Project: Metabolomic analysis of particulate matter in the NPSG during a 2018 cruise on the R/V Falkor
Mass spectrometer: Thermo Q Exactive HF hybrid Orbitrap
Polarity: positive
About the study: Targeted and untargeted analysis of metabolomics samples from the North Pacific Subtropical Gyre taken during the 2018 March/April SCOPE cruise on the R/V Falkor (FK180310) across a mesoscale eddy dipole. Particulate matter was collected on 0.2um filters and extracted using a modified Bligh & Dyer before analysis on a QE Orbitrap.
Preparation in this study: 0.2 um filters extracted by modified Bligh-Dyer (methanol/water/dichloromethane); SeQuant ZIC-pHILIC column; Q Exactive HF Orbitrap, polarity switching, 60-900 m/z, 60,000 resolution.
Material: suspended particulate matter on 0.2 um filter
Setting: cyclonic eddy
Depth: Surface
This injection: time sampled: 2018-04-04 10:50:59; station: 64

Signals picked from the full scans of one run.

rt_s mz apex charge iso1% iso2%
713 142.123 5.0e4 - - -
713 191.107 4.7e4 - - -
713 232.118 4.6e4 - - -
715 253.965 7.5e4 - - -
715 271.190 5.4e4 - - -
715 161.014 4.2e4 - - -
717 364.233 1.2e5 - - -
717 127.112 4.8e4 - - -
717 300.180 4.6e4 - - -
717 84.056 4.4e4 - - -
718 262.165 1.9e5 - - -
718 302.196 8.4e4 - - -
718 522.203 7.2e4 - - -
718 209.154 5.9e4 - - -
718 241.004 4.4e4 - - -
718 161.133 4.2e4 - - -
718 200.128 4.0e4 - - -
718 243.159 3.6e4 - - -
719 199.133 6.2e4 - - -
719 117.102 4.8e4 - - -
719 404.264 3.5e4 - - -
720 140.021 2.2e5 - - -
720 184.105 5.6e4 - - -
720 228.131 4.8e4 - - -
721 87.045 4.7e4 - - -
721 410.238 4.6e4 - - -
723 239.985 7.3e4 - - -
723 183.138 6.1e4 - - -
724 94.546 2.4e5 - - -
724 276.181 1.0e5 - - -
724 216.123 4.0e4 - - -
725 101.026 6.9e4 - - -
725 310.186 4.0e4 - - -
725 105.954 3.6e4 - - -
726 346.186 3.8e4 - - -
727 241.143 1.3e5 - - -
727 232.984 6.1e4 - - -
727 368.228 5.6e4 - - -
727 222.149 5.1e4 - - -
727 378.249 4.2e4 - - -
727 396.037 3.8e4 - - -
727 243.207 3.8e4 - - -
728 157.086 1.4e5 - - -
728 290.196 7.9e4 - - -
728 101.985 6.3e4 - - -
728 275.149 5.1e4 - - -
728 119.069 4.6e4 - - -
728 111.067 4.3e4 - - -
729 63.064 1.7e5 - - -
729 190.957 4.7e4 - - -
730 237.987 1.7e5 - - -
730 95.050 7.5e4 - - -
730 390.249 5.4e4 - - -
730 289.165 4.2e4 - - -
730 319.194 4.1e4 - - -
731 182.077 2.5e5 - - -
731 195.138 1.6e5 - - -
731 181.086 1.2e5 - - -
731 143.067 7.0e4 - - -
731 140.107 4.9e4 - - -
732 242.020 5.6e4 - - -
732 186.160 4.9e4 - - -
732 273.170 4.9e4 - - -
732 228.131 4.4e4 - - -
732 159.117 5.4e4 - - -
732 318.155 4.7e4 - - -
732 357.098 4.1e4 - - -
732 96.089 3.8e4 - - -
732 243.159 3.5e4 - - -
733 173.081 6.0e4 - - -
733 223.987 5.7e4 - - -
733 153.102 5.2e4 - - -
733 219.989 5.1e4 - - -
733 290.269 4.9e4 - - -
733 336.326 4.3e4 - - -
735 221.023 8.7e4 - - -
735 285.030 8.4e4 - - -
735 244.191 5.6e4 - - -
735 216.123 4.4e4 - - -
735 153.077 4.2e4 - - -
736 107.086 1.5e5 - - -
736 269.035 1.2e5 - - -
736 172.133 6.5e4 - - -
736 315.180 5.8e4 - - -
736 226.144 4.9e4 - - -
736 310.310 4.3e4 - - -
736 357.191 4.0e4 - - -
736 329.196 3.8e4 - - -
736 281.138 3.7e4 - - -
737 202.180 2.4e5 - - -
737 171.959 7.6e4 - - -
737 140.082 7.4e4 - - -
737 152.047 7.2e4 - - -
737 113.071 6.4e4 - - -
737 116.118 6.2e4 - - -
737 207.102 6.0e4 - - -
737 139.087 5.1e4 - - -
737 264.181 4.8e4 - - -
737 295.190 4.6e4 - - -
737 106.066 4.4e4 - - -
